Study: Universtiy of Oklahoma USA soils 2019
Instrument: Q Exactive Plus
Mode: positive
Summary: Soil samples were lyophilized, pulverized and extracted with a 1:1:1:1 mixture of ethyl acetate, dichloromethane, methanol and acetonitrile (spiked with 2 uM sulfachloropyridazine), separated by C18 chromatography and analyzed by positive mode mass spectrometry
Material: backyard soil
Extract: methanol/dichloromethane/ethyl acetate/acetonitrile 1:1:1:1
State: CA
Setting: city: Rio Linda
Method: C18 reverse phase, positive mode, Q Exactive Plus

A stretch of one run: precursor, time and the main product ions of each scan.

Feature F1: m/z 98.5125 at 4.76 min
1. 56.9655 : 1000
2. 70.0658 : 32

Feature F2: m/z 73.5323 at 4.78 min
1. 56.0502 : 1000
2. 57.0343 : 311
3. 57.0706 : 92
4. 71.5866 : 92
5. 66.8538 : 61
6. 57.0455 : 58
7. 51.6292 : 48

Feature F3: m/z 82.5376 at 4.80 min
1. 55.0549 : 1000
2. 56.9654 : 522
3. 56.0499 : 354
4. 50.0719 : 246

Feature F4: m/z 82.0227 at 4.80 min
1. 56.9655 : 1000
2. 72.0720 : 42
3. 79.0186 : 36
4. 54.9806 : 26

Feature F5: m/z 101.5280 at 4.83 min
1. 56.9654 : 1000
2. 79.0183 : 536
3. 70.0131 : 190
4. 88.0235 : 155
5. 59.0610 : 17
6. 61.0078 : 15
7. 97.9916 : 12

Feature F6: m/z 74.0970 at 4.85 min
1. 74.0969 : 1000
2. 56.0502 : 112
3. 57.0342 : 47
4. 57.0706 : 25

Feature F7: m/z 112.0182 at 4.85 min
1. 77.0133 : 1000
2. 89.0024 : 806
3. 56.9655 : 602
4. 98.0076 : 471
5. 86.0184 : 370
6. 61.0402 : 340
7. 68.0079 : 332
8. 100.0294 : 91
9. 73.0425 : 63

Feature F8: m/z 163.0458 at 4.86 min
1. 140.0297 : 1000
2. 163.0456 : 564
3. 139.9820 : 261
4. 116.9663 : 132
5. 80.9456 : 73
6. 122.0194 : 72
7. 138.0340 : 58
8. 84.9600 : 53
9. 105.0340 : 32
10. 56.9654 : 13
11. 98.9559 : 12
12. 76.9285 : 11
13. 102.9708 : 11
14. 107.0856 : 10

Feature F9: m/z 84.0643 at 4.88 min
1. 56.0502 : 1000
2. 67.0547 : 27

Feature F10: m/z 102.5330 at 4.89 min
1. 56.9655 : 1000
2. 79.0184 : 416
3. 88.0235 : 236
4. 70.0132 : 132

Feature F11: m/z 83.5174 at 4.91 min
1. 56.0502 : 1000
2. 55.0551 : 173
3. 72.0913 : 115
4. 65.9110 : 100

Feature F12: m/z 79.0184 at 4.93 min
1. 79.0217 : 1000
2. 63.9983 : 616
3. 61.0113 : 116
4. 71.3909 : 101
5. 62.0191 : 59
6. 50.3039 : 47
7. 71.3873 : 47

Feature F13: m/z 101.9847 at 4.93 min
1. 56.9655 : 1000
2. 79.0184 : 543
3. 88.0235 : 300
4. 70.0131 : 154
5. 97.0288 : 11

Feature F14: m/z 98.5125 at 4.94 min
1. 56.9655 : 1000
2. 70.0658 : 22

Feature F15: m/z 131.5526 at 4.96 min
1. 122.0193 : 1000
2. 86.0968 : 812
3. 99.0035 : 532
4. 97.0079 : 124
5. 78.9975 : 57
6. 69.0704 : 50
7. 80.9932 : 49
8. 104.0087 : 34
9. 60.9872 : 31
10. 120.0236 : 21
11. 126.9980 : 17

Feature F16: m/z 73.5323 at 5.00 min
1. 56.0502 : 1000
2. 57.0342 : 501
3. 57.0706 : 291
4. 56.0583 : 128
5. 59.2511 : 65

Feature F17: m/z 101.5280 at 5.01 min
1. 56.9655 : 1000
2. 79.0183 : 525
3. 70.0131 : 173
4. 88.0235 : 148
5. 59.0610 : 19
6. 61.0078 : 16
7. 97.9916 : 13

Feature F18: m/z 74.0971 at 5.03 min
1. 74.0969 : 1000
2. 56.0502 : 111
3. 57.0342 : 44
4. 57.0705 : 25

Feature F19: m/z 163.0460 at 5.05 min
1. 140.0297 : 1000
2. 163.0457 : 607
3. 139.9820 : 244
4. 116.9664 : 111
5. 80.9456 : 79
6. 122.0190 : 76
7. 138.0343 : 57
8. 105.0338 : 44
9. 84.9604 : 43
10. 98.9560 : 27
11. 76.9285 : 23
12. 97.0079 : 13

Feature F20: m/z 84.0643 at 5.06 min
1. 56.0502 : 1000
2. 71.8771 : 37
3. 55.0550 : 37
4. 67.0548 : 36

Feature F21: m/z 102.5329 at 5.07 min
1. 56.9655 : 1000
2. 79.0183 : 459
3. 88.0235 : 212
4. 70.0132 : 128

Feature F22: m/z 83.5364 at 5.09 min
1. 56.0501 : 1000
2. 71.5537 : 326

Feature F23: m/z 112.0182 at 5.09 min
1. 77.0133 : 1000
2. 89.0023 : 751
3. 56.9656 : 458
4. 68.0080 : 455
5. 98.0075 : 395
6. 86.0184 : 342
7. 61.0402 : 99
8. 84.0810 : 75
9. 90.9974 : 70
10. 57.0168 : 63
11. 91.0238 : 60

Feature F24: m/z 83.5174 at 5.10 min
1. 56.0502 : 1000
2. 50.6258 : 189
3. 51.2438 : 184
4. 69.9215 : 176
5. 71.6786 : 170

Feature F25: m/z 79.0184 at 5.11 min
1. 79.0218 : 1000
2. 63.9984 : 580
3. 61.0114 : 259
4. 71.3896 : 137
5. 64.2798 : 62
6. 54.7486 : 58
7. 52.1610 : 58
8. 62.0557 : 52
9. 66.2315 : 51

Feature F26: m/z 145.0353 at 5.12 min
1. 122.0193 : 1000
2. 145.0351 : 131
3. 97.0079 : 100
4. 78.9975 : 69
5. 121.9662 : 55
6. 60.9871 : 42
7. 104.0088 : 40
8. 62.9297 : 25
9. 84.9600 : 25
10. 140.0296 : 21
11. 120.0237 : 14
12. 99.0036 : 13

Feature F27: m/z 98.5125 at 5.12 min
1. 56.9655 : 1000
2. 70.0658 : 25

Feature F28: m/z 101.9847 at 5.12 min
1. 56.9655 : 1000
2. 79.0184 : 499
3. 88.0235 : 244
4. 70.0131 : 162
5. 91.0279 : 12
6. 61.0078 : 10

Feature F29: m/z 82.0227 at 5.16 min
1. 56.9655 : 1000
2. 79.0184 : 175
3. 54.0649 : 30

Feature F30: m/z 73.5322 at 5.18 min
1. 56.0502 : 1000
2. 57.0342 : 465
3. 56.0583 : 153
4. 57.0704 : 67
5. 50.2322 : 54

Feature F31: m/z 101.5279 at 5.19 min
1. 56.9654 : 1000
2. 79.0183 : 508
3. 70.0131 : 182
4. 88.0235 : 153
5. 59.0610 : 21
6. 61.0077 : 16
7. 97.9916 : 13

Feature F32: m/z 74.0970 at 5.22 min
1. 74.0969 : 1000
2. 56.0502 : 102
3. 57.0342 : 35
4. 57.0706 : 16

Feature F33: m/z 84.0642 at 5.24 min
1. 56.0502 : 1000
2. 67.0546 : 25

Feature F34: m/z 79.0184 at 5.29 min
1. 79.0218 : 1000
2. 63.9983 : 529
3. 61.0113 : 222
4. 71.3904 : 193
5. 69.7280 : 44

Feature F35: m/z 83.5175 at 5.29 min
1. 56.0502 : 1000
2. 79.2167 : 285
3. 64.3355 : 276
4. 71.2127 : 244
5. 64.1344 : 228
6. 52.2703 : 220

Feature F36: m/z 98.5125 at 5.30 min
1. 56.9655 : 1000
2. 70.0658 : 25
3. 57.0454 : 20

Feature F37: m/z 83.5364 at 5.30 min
1. 56.0501 : 1000

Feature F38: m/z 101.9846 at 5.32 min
1. 56.9655 : 1000
2. 79.0183 : 560
3. 88.0235 : 226
4. 70.0131 : 150

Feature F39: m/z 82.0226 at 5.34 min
1. 56.9655 : 1000
2. 79.0184 : 45
3. 70.0132 : 30
4. 68.9237 : 30

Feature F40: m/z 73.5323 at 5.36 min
1. 56.0502 : 1000
2. 57.0342 : 386
3. 57.0708 : 121
4. 60.3566 : 64
5. 57.9325 : 61
6. 59.4339 : 59
7. 60.7751 : 56

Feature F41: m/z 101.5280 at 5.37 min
1. 56.9654 : 1000
2. 79.0183 : 517
3. 70.0131 : 178
4. 88.0235 : 157
5. 59.0610 : 25
6. 97.9916 : 15
7. 61.0078 : 15

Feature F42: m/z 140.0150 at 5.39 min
1. 74.0970 : 1000
2. 56.9655 : 323
3. 114.0890 : 80
4. 116.9724 : 37
5. 97.9915 : 26
6. 122.0605 : 23
7. 57.9359 : 19
8. 71.8948 : 18
9. 98.0598 : 16

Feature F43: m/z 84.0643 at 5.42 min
1. 56.0502 : 1000
2. 67.0547 : 32

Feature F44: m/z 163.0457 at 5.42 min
1. 140.0297 : 1000
2. 163.0456 : 660
3. 139.9821 : 220
4. 116.9663 : 112
5. 122.0192 : 84
6. 138.0340 : 69
7. 84.9600 : 59
8. 80.9454 : 50
9. 105.0338 : 49
10. 98.9557 : 27
11. 76.9285 : 14
12. 107.0857 : 11

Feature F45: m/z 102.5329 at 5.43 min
1. 56.9655 : 1000
2. 79.0184 : 422
3. 88.0236 : 276
4. 70.0131 : 115
5. 65.9202 : 13
6. 63.9589 : 12
7. 90.8625 : 12

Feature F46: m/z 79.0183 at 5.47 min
1. 79.0217 : 1000
2. 63.9983 : 552
3. 61.0113 : 230
4. 71.3895 : 96
5. 71.3928 : 58
6. 63.7239 : 51
7. 50.4078 : 49

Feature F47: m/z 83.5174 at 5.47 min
1. 56.0502 : 1000
2. 67.9244 : 222
3. 78.0294 : 156

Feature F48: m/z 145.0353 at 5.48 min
1. 122.0193 : 1000
2. 145.0351 : 159
3. 97.0079 : 101
4. 78.9975 : 65
5. 121.9662 : 65
6. 60.9871 : 44
7. 104.0086 : 32
8. 140.0297 : 25
9. 62.9297 : 25
10. 84.9602 : 24
11. 120.0241 : 19
12. 103.9555 : 13
13. 80.9932 : 11
14. 99.0034 : 11

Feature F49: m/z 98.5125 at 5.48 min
1. 56.9655 : 1000
2. 70.0657 : 28
3. 57.0455 : 11

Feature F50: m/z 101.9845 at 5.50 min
1. 56.9655 : 1000
2. 79.0183 : 480
3. 88.0235 : 221
4. 70.0131 : 185

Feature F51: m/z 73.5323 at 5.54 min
1. 56.0502 : 1000
2. 57.0342 : 459
3. 56.0582 : 140
4. 57.0705 : 84
5. 66.9462 : 64
6. 63.2646 : 61

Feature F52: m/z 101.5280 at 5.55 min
1. 56.9655 : 1000
2. 79.0183 : 503
3. 70.0131 : 171
4. 88.0235 : 159
5. 59.0610 : 28
6. 61.0078 : 15
7. 97.9916 : 14

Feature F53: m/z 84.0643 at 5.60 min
1. 56.0502 : 1000
2. 67.0547 : 42

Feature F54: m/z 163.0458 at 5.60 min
1. 140.0297 : 1000
2. 163.0457 : 678
3. 139.9821 : 225
4. 116.9663 : 108
5. 138.0338 : 97
6. 84.9602 : 70
7. 122.0192 : 70
8. 80.9454 : 67
9. 105.0337 : 55
10. 56.9655 : 13
11. 76.9283 : 11

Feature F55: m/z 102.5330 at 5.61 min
1. 56.9655 : 1000
2. 79.0183 : 453
3. 88.0235 : 255
4. 70.0131 : 142
5. 73.0794 : 18
6. 77.9024 : 18

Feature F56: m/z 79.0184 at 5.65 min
1. 79.0217 : 1000
2. 63.9984 : 524
3. 61.0112 : 137
4. 71.3895 : 109
5. 71.5436 : 50

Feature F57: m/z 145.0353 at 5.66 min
1. 122.0193 : 1000
2. 145.0351 : 166
3. 97.0079 : 115
4. 121.9662 : 82
5. 78.9975 : 68
6. 104.0087 : 43
7. 60.9870 : 38
8. 62.9297 : 33
9. 84.9600 : 25
10. 140.0297 : 21
11. 120.0235 : 17
12. 99.0035 : 15
13. 103.9558 : 11

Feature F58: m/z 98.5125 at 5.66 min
1. 56.9655 : 1000
2. 70.0656 : 46
3. 57.0454 : 24
4. 56.0501 : 10

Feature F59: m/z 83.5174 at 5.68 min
1. 56.0502 : 1000
2. 57.3802 : 154
3. 66.0936 : 135

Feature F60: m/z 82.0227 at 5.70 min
1. 56.9655 : 1000
2. 67.5104 : 186
3. 79.0185 : 97
4. 71.1656 : 69
5. 58.5053 : 49
6. 55.6930 : 47
7. 65.5907 : 46
8. 78.6279 : 41
9. 76.5156 : 38
10. 55.4637 : 35
